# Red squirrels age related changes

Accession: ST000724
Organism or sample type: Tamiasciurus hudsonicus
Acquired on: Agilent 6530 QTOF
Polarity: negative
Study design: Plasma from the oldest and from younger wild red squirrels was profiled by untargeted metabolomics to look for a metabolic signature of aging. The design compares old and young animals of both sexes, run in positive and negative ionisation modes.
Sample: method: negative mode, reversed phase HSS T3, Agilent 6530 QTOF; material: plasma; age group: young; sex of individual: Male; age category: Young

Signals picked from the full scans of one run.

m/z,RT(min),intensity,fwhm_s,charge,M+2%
640.368,21.83,2.1e3,2,-,-
423.194,21.83,1.9e3,3,-,-
618.477,21.83,1.8e3,6,-,-
110.977,21.83,1.7e3,18,-,-
128.950,21.83,1.7e3,32,-,-
132.942,21.83,1.7e3,28,-,-
421.329,21.84,1.2e4,3,1,-
399.348,21.84,8.5e3,3,1,-
550.316,21.84,7.8e3,3,-,-
293.249,21.84,7.5e3,3,1,-
335.145,21.84,7.1e3,3,-,-
373.216,21.84,7.0e3,3,1,-
331.205,21.84,5.5e3,7,1,-
489.315,21.84,5.5e3,3,1,-
551.309,21.84,3.7e3,4,-,-
540.291,21.84,1.8e3,3,-,-
279.164,21.84,1.7e3,4,-,-
895.559,21.85,6.4e3,4,1,20
380.167,21.85,5.8e3,6,-,-
812.542,21.85,4.8e3,5,1,-
784.476,21.85,4.6e3,3,1,-
501.282,21.85,4.2e3,4,-,-
387.272,21.85,3.7e3,4,-,-
487.297,21.85,2.8e3,5,-,-
385.293,21.85,2.3e3,3,1,-
283.229,21.85,2.3e3,6,-,-
876.540,21.85,1.9e3,4,1,-
467.312,21.85,1.8e3,7,-,-
311.210,21.86,5.1e3,4,-,-
328.101,21.86,3.1e3,6,-,-
347.102,21.86,2.9e3,4,-,-
655.439,21.86,2.5e3,3,1,-
525.342,21.86,2.5e3,2,-,-
578.328,21.86,2.3e3,3,-,-
688.262,21.86,1.7e3,6,-,-
502.294,21.86,9.0e3,4,1,14
648.263,21.86,8.7e3,4,1,15
347.171,21.86,5.1e3,3,1,-
698.290,21.86,4.8e3,6,1,-
284.223,21.86,3.6e3,4,-,-
599.344,21.86,2.7e3,4,-,-
611.377,21.86,2.5e3,4,1,-
179.056,21.86,2.3e3,7,-,-
753.512,21.86,2.2e3,3,-,-
326.119,21.86,2.2e3,4,-,-
449.286,21.86,2.0e3,3,-,-
526.315,21.87,1.1e4,4,1,-
634.245,21.87,8.4e3,5,1,14
620.276,21.87,5.5e3,6,1,43
760.513,21.87,3.1e3,3,1,-
749.531,21.87,1.7e3,2,-,-
882.549,21.88,3.7e3,5,1,26
946.617,21.88,3.6e3,3,1,36
512.222,21.88,1.8e3,4,-,-
477.303,21.89,2.3e3,2,-,-
692.274,21.89,1.9e3,4,1,-
449.151,21.90,1.1e4,4,1,-
574.189,21.90,3.1e3,3,1,24
949.534,21.90,3.0e3,3,-,-
950.549,21.90,2.4e3,3,-,-
331.211,21.90,1.9e3,4,-,-
411.072,21.90,1.7e3,3,-,-
542.251,21.91,6.5e3,4,1,8
461.325,21.91,4.6e3,3,1,-
967.579,21.91,3.3e3,4,1,-
532.223,21.91,2.5e3,3,-,-
790.560,21.91,3.2e3,5,1,-
610.249,21.91,2.8e3,5,1,24
237.186,21.91,2.6e3,3,-,-
489.301,21.91,1.7e3,6,-,-
866.554,21.92,8.0e3,3,1,-
450.268,21.92,2.9e3,4,-,-
380.248,21.92,1.7e3,6,-,-
528.287,21.93,1.1e4,5,1,39
285.243,21.93,9.1e3,4,1,-
369.216,21.93,5.6e3,3,1,-
271.227,21.93,5.2e3,3,1,-
287.224,21.93,2.4e3,4,-,-
842.555,21.94,8.1e3,3,1,18
385.216,21.94,7.0e3,3,-,-
155.107,21.94,6.4e3,3,-,-
606.302,21.94,4.6e3,4,-,-
407.198,21.94,3.3e3,4,1,-
387.212,21.94,3.2e3,4,1,-
405.263,21.94,2.8e3,5,-,-
439.209,21.94,2.5e3,4,-,-
721.466,21.94,2.3e3,3,-,-
895.513,21.94,2.1e3,3,-,-
309.175,21.95,5.5e3,7,1,-
401.254,21.95,4.3e3,4,-,-
385.290,21.95,3.7e3,4,-,-
475.303,21.96,1.1e4,2,1,18
467.307,21.96,8.2e3,3,1,25
174.955,21.96,3.6e3,7,-,-
453.305,21.96,3.1e3,5,-,-
347.223,21.96,2.8e3,4,1,-
136.891,21.96,1.7e3,15,-,-
439.301,21.96,1.7e3,7,-,-
465.309,21.96,5.1e3,3,-,-
479.335,21.96,4.2e3,4,1,35
497.297,21.96,2.2e3,2,-,-
487.305,21.97,4.0e3,2,-,-
269.212,21.97,3.2e3,7,1,-
369.223,21.97,3.1e3,6,-,-
868.570,21.98,4.3e3,5,1,-
950.612,21.98,1.7e3,5,1,-
622.291,21.99,7.8e3,4,1,34
700.306,21.99,6.2e3,4,1,-
449.292,21.99,5.8e3,4,-,-
451.304,21.99,3.8e3,9,-,-
952.628,21.99,3.0e3,4,-,-
816.567,21.99,2.4e3,3,-,-
450.290,21.99,2.2e3,3,-,-
768.290,21.99,2.2e3,3,-,-
690.278,21.99,2.0e3,5,-,-
712.263,21.99,1.7e3,4,1,60
636.261,22.00,9.6e3,4,1,12
362.139,22.00,4.6e3,3,1,-
694.288,22.00,3.7e3,4,-,-
129.937,22.00,2.1e3,8,-,-
954.638,22.00,1.8e3,3,1,-
650.278,22.01,9.4e3,4,1,15
504.310,22.01,8.4e3,4,1,-
323.225,22.01,2.3e3,3,-,-
462.379,22.01,1.8e3,3,-,-
249.151,22.01,5.2e3,4,-,-
361.239,22.02,9.6e3,7,-,-
383.225,22.02,9.6e3,3,-,-
856.570,22.02,4.8e3,3,1,22
880.570,22.03,2.9e3,4,1,25
317.218,22.03,2.7e3,4,-,-
479.322,22.03,2.7e3,7,-,-
384.234,22.03,2.3e3,4,-,-
134.865,22.03,1.8e3,3,-,-
899.589,22.03,1.7e3,3,1,-
544.267,22.04,8.0e3,3,1,-
957.595,22.04,6.5e3,3,1,21
325.238,22.04,5.7e3,3,1,-
594.306,22.04,5.2e3,3,-,-
953.568,22.04,2.9e3,2,1,-
660.261,22.04,2.8e3,3,1,-
576.204,22.04,2.7e3,5,-,-
581.306,22.04,2.5e3,4,-,-
589.546,22.04,1.8e3,4,-,-
380.258,22.05,9.5e3,5,-,-
656.319,22.05,8.1e3,4,1,11
674.273,22.05,2.7e3,4,1,-
602.303,22.05,2.6e3,3,-,-
646.293,22.05,2.2e3,4,-,-
593.369,22.05,2.1e3,6,-,-
466.302,22.05,2.0e3,3,-,-
724.304,22.05,1.7e3,3,1,-
460.365,22.06,8.2e3,3,-,-
450.334,22.06,7.1e3,3,-,-
498.323,22.06,4.4e3,3,1,-
438.267,22.06,3.1e3,3,-,-
583.328,22.06,2.9e3,3,-,-
362.242,22.06,2.4e3,5,-,-
173.927,22.06,2.3e3,9,-,-
981.599,22.06,2.3e3,3,1,-
977.570,22.06,2.2e3,2,1,-
534.238,22.06,1.9e3,4,-,-
144.923,22.06,8.8e3,14,1,12
467.315,22.06,5.6e3,3,-,-
568.271,22.06,4.5e3,3,-,-
101.935,22.06,3.1e3,14,-,-
347.258,22.06,2.4e3,3,-,-
529.324,22.06,2.1e3,7,-,-
163.897,22.06,1.9e3,11,-,-
248.961,22.06,1.8e3,52,-,-
600.208,22.06,1.7e3,3,1,-
552.329,22.07,5.0e3,3,1,-
279.164,22.07,2.7e3,6,1,-
132.942,22.07,1.8e3,5,-,-
339.249,22.07,1.7e3,2,-,-
98.939,22.07,1.7e3,5,-,-
389.255,22.08,9.1e3,3,1,-
407.287,22.08,7.6e3,4,1,-
131.944,22.08,4.6e3,6,-,-
885.550,22.09,6.4e3,22,-,-
271.227,22.09,4.9e3,3,-,-
861.551,22.09,3.8e3,20,1,-
465.320,22.09,3.0e3,8,-,-
461.318,22.09,2.2e3,4,1,96
357.265,22.10,1.0e4,3,1,-
435.311,22.10,6.7e3,6,1,22
351.252,22.10,5.2e3,3,1,-
333.222,22.10,2.9e3,2,-,-
575.361,22.10,2.4e3,4,-,-
481.334,22.10,1.8e3,5,-,-
700.307,22.11,4.7e3,2,-,-
816.576,22.11,3.1e3,3,1,-
365.232,22.11,3.0e3,3,-,-
269.212,22.11,3.0e3,3,-,-
854.555,22.11,2.9e3,2,-,-
624.292,22.11,2.2e3,2,-,-
385.290,22.11,1.7e3,4,-,-
650.277,22.11,9.2e3,5,1,-
636.262,22.11,7.2e3,3,1,-
486.344,22.11,4.4e3,4,-,-
621.368,22.11,3.8e3,3,-,-
868.572,22.11,2.6e3,3,-,-
415.165,22.11,2.5e3,3,-,-
393.269,22.11,1.9e3,11,1,-
504.311,22.12,1.0e4,6,1,7
669.424,22.12,4.9e3,2,-,-
213.186,22.12,4.0e3,3,-,-
955.710,22.13,1.1e4,2,-,-
701.448,22.13,4.5e3,2,-,-
382.183,22.13,2.5e3,6,-,-
621.508,22.14,6.1e3,3,1,-
842.592,22.15,9.7e3,4,1,17
386.198,22.15,3.6e3,4,-,-
455.329,22.15,1.9e3,13,-,-
467.336,22.16,4.1e3,4,1,-
405.266,22.16,2.2e3,2,1,-
279.233,22.16,1.8e3,4,-,-
591.341,22.16,1.8e3,4,-,-
578.305,22.16,1.1e4,3,1,45
453.321,22.16,3.3e3,2,1,-
409.294,22.16,3.0e3,8,-,-
528.309,22.16,2.2e3,6,-,-
967.004,22.16,1.9e3,307,-,-
483.333,22.16,1.7e3,4,-,-
953.566,22.17,9.8e3,3,1,20
977.565,22.17,7.8e3,3,1,18
249.186,22.17,4.9e3,3,-,-
576.205,22.17,4.2e3,3,1,-
490.296,22.17,2.5e3,6,-,-
441.322,22.18,7.3e3,4,1,-
295.228,22.18,5.5e3,4,1,-
577.374,22.18,3.2e3,4,-,-
364.256,22.18,2.6e3,5,-,-
600.206,22.18,1.8e3,4,1,-
794.592,22.19,1.0e4,3,1,13
480.314,22.19,4.4e3,3,-,-
491.307,22.19,1.9e3,6,-,-
451.308,22.20,9.5e3,4,-,-
225.186,22.20,6.3e3,3,1,-
626.277,22.20,4.3e3,4,-,-
455.267,22.20,2.9e3,6,1,-
421.295,22.20,2.7e3,8,-,-
481.326,22.20,2.1e3,6,-,-
333.222,22.20,2.0e3,8,1,-
846.583,22.20,1.9e3,3,1,-
608.319,22.21,1.1e4,4,-,-
546.320,22.21,6.4e3,3,-,-
947.614,22.21,2.5e3,3,-,-
305.248,22.21,3.7e3,3,-,-
868.570,22.21,3.6e3,3,1,-
439.310,22.21,1.8e3,13,1,-
459.308,22.21,1.8e3,9,-,-
134.865,22.21,1.7e3,6,-,-
257.212,22.22,9.8e3,3,1,-
213.185,22.22,6.2e3,3,-,-
331.264,22.22,3.6e3,3,1,-
894.586,22.22,3.1e3,4,1,39
870.586,22.22,3.0e3,6,1,27
700.307,22.22,2.8e3,5,1,-
464.287,22.22,2.4e3,3,-,-
342.114,22.22,1.8e3,3,-,-
595.386,22.23,5.3e3,5,-,-
383.283,22.23,4.6e3,2,-,-
622.293,22.23,3.0e3,5,-,-
281.173,22.23,1.7e3,3,-,-
387.252,22.24,1.7e3,5,-,-
882.585,22.25,1.1e4,3,1,21
580.316,22.25,8.2e3,4,1,38
658.333,22.25,3.5e3,4,-,-
134.892,22.25,3.3e3,6,-,-
101.935,22.25,3.1e3,6,-,-
465.315,22.25,2.9e3,6,1,-
512.330,22.25,2.8e3,3,-,-
128.949,22.25,1.9e3,7,-,-
163.897,22.25,1.7e3,5,-,-
385.237,22.26,1.2e4,3,1,-
399.233,22.26,1.1e4,3,1,38
908.601,22.26,5.6e3,3,1,22
381.260,22.26,4.2e3,5,1,-
463.178,22.26,3.3e3,3,1,-
479.330,22.26,3.3e3,6,-,-
749.494,22.26,3.0e3,3,1,-
174.956,22.26,2.9e3,5,-,-
727.514,22.26,1.9e3,2,-,-
447.202,22.26,1.8e3,2,-,-
117.928,22.26,1.8e3,6,-,-
215.032,22.26,1.7e3,4,-,-
523.362,22.26,3.5e3,3,-,-
503.318,22.26,2.9e3,6,-,-
391.099,22.26,2.4e3,4,1,-
279.164,22.26,2.2e3,8,-,-
502.294,22.27,7.8e3,5,-,-
411.310,22.27,5.6e3,4,1,-
361.236,22.27,5.4e3,3,1,-
676.305,22.27,4.4e3,2,-,-
598.291,22.27,4.3e3,2,-,-
403.269,22.27,4.1e3,3,-,-
880.569,22.27,2.8e3,3,1,-
626.277,22.28,8.7e3,6,1,15
461.326,22.28,8.1e3,4,1,-
612.262,22.28,6.6e3,7,1,-
614.345,22.28,5.7e3,3,-,-
487.296,22.28,4.3e3,5,1,-
427.307,22.28,2.0e3,6,1,-
670.289,22.28,1.8e3,3,-,-
441.181,22.29,2.9e3,3,-,-
792.576,22.29,1.9e3,4,1,-
526.295,22.32,8.7e3,3,-,-
299.252,22.32,3.6e3,4,-,-
299.204,22.32,7.8e3,3,1,-
271.228,22.32,7.6e3,3,1,-
481.319,22.32,3.9e3,4,1,-
645.491,22.32,2.4e3,3,-,-
371.280,22.32,1.9e3,4,-,-
380.279,22.32,1.8e3,3,-,-
389.270,22.33,7.5e3,8,-,-
794.540,22.33,3.7e3,4,1,-
822.586,22.33,3.2e3,3,-,-
631.475,22.33,2.2e3,3,1,-
973.625,22.34,1.0e4,3,1,20
413.272,22.34,6.1e3,3,1,-
295.227,22.34,5.4e3,3,1,-
520.266,22.34,2.5e3,3,-,-
275.201,22.35,9.1e3,4,1,-
546.283,22.35,2.6e3,2,-,-
806.501,22.35,1.7e3,7,1,-
997.627,22.36,6.2e3,3,1,-
313.272,22.36,2.1e3,4,1,-
466.300,22.36,1.7e3,5,-,-
365.268,22.37,6.6e3,6,1,-
676.300,22.37,5.5e3,4,1,-
331.236,22.37,4.5e3,2,-,-
555.344,22.37,2.5e3,3,-,-
380.131,22.37,2.5e3,3,-,-
597.490,22.37,2.3e3,3,1,-
424.157,22.37,2.2e3,3,-,-
649.430,22.37,2.1e3,3,1,-
583.474,22.37,2.1e3,4,1,30
746.533,22.37,1.9e3,3,1,-
637.415,22.37,1.8e3,5,-,-
578.347,22.37,8.0e3,3,1,-
447.310,22.37,5.5e3,5,1,-
460.285,22.37,5.1e3,3,-,-
662.275,22.37,3.1e3,4,1,-
353.203,22.37,2.6e3,6,-,-
726.324,22.37,2.5e3,3,-,-
648.306,22.37,2.4e3,3,-,-
570.287,22.37,2.3e3,3,1,-
259.145,22.37,2.2e3,3,-,-
477.313,22.37,1.8e3,5,-,-
604.318,22.38,9.2e3,3,1,36
409.305,22.38,8.0e3,3,1,-
435.309,22.38,2.8e3,10,-,-
134.891,22.38,2.8e3,4,-,-
369.244,22.38,2.6e3,3,-,-
385.293,22.38,2.4e3,3,-,-
361.245,22.38,1.7e3,4,-,-
134.865,22.38,1.7e3,12,-,-
550.351,22.39,9.6e3,3,-,-
299.258,22.39,8.7e3,3,1,-
144.923,22.39,8.3e3,5,1,13
367.246,22.39,6.6e3,4,-,-
407.280,22.39,6.4e3,3,1,-
381.261,22.39,5.1e3,4,1,48
433.296,22.39,5.0e3,5,1,-
682.334,22.39,4.0e3,3,-,-
375.255,22.39,3.6e3,5,-,-
465.325,22.39,2.9e3,15,-,-
439.331,22.39,2.4e3,4,-,-
174.956,22.39,2.1e3,4,-,-
163.897,22.39,1.7e3,4,-,-
551.362,22.40,5.1e3,3,1,-
638.278,22.41,5.9e3,7,1,17
696.305,22.41,2.4e3,6,-,-
173.927,22.41,2.3e3,6,-,-
505.348,22.41,2.2e3,8,-,-
129.936,22.41,2.0e3,7,-,-
544.315,22.41,1.7e3,4,-,-
652.293,22.42,8.3e3,6,1,16
764.523,22.42,1.8e3,13,-,-
506.326,22.42,9.3e3,4,1,9
400.215,22.44,7.9e3,4,1,-
467.334,22.44,5.0e3,12,-,-
481.310,22.44,4.1e3,2,-,-
421.207,22.44,1.7e3,2,-,-
957.595,22.45,9.9e3,3,1,-
904.628,22.45,8.2e3,3,1,-
385.239,22.45,4.2e3,3,1,-
578.222,22.45,3.4e3,4,-,-
508.253,22.45,2.8e3,4,-,-
415.121,22.45,2.0e3,3,-,-
946.674,22.46,6.6e3,3,1,22
321.243,22.46,3.7e3,3,-,-
547.288,22.46,3.4e3,3,-,-
552.280,22.46,2.3e3,3,-,-
492.315,22.46,1.9e3,3,-,-
987.644,22.47,5.3e3,3,1,23
441.323,22.47,2.8e3,4,1,22
603.502,22.47,1.8e3,4,-,-
592.363,22.47,1.2e4,3,-,-
